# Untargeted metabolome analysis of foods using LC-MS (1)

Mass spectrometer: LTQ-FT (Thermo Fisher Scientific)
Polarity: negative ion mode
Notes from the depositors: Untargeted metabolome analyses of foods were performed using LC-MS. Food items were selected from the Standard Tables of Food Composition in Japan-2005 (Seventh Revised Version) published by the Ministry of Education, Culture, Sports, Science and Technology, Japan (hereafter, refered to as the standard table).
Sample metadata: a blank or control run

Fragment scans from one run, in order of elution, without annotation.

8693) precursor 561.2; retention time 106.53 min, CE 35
486.5/54
487.1/150
494.0/118
505.4/206
514.3/157
515.8/359
516.6/999
517.8/401
526.2/174
534.1/407
538.3/227
542.7/256
546.0/232
552.4/280
561.1/112

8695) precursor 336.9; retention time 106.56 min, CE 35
146.8/155
190.9/999
262.5/50
292.8/498
319.8/30

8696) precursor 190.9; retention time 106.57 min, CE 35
146.9/999

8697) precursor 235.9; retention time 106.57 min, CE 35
145.9/999
173.9/26
191.6/74

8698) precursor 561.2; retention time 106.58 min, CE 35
488.0/183
506.6/267
508.9/195
514.6/186
515.6/306
516.5/657
517.7/999
518.5/184
519.8/551
530.5/546
533.9/370
542.6/666
544.0/431
548.2/711
549.2/202

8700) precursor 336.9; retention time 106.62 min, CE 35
146.9/95
190.9/999
262.9/67
292.8/471
319.9/28

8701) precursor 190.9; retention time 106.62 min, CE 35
146.9/999

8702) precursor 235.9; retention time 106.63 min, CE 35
101.9/37
145.9/999
191.5/32

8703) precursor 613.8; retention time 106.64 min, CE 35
409.1/58
467.9/112
508.0/667
523.8/476
528.0/78
538.4/310
541.8/200
551.7/100
554.5/58
558.6/94
562.0/120
567.5/179
569.6/263
570.4/84
576.9/283
584.1/454
587.2/999
591.4/200
595.7/427
614.1/168

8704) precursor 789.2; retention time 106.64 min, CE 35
626.6/141
642.4/999
683.7/310
698.5/120
727.3/287
736.4/479
745.6/106
770.7/126
771.5/193

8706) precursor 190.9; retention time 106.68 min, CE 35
146.8/999

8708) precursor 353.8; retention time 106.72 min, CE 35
263.8/22
307.9/999
309.9/21
326.3/29
335.8/58
336.8/100
353.9/30

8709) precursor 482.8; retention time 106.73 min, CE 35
336.8/999
364.9/120
462.0/540

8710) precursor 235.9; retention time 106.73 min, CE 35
117.9/52
145.9/999
191.7/72

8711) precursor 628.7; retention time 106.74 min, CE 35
336.0/41
336.8/104
482.6/999
585.6/51
596.7/101
606.5/182
610.8/26

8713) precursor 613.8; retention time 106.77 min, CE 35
305.7/193
469.0/81
507.7/298
523.7/578
525.8/255
558.4/109
569.8/999
581.6/172
591.3/352

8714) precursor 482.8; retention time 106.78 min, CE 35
191.0/27
336.9/999
408.9/82
460.4/27

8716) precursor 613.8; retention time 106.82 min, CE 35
322.0/591
421.9/999
467.7/505
491.8/559
507.6/920
523.8/506
537.8/953
595.4/440

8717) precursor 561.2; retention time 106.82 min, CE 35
371.9/420
447.8/617
486.6/494
515.9/663
517.3/571
533.5/342
534.5/999

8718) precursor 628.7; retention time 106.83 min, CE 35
336.9/84
480.6/21
481.9/111
482.8/999
584.7/100
592.8/30
610.6/53
614.5/25
628.5/55

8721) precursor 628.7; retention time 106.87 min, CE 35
482.2/378
482.8/999
554.7/72
592.5/496
611.3/61
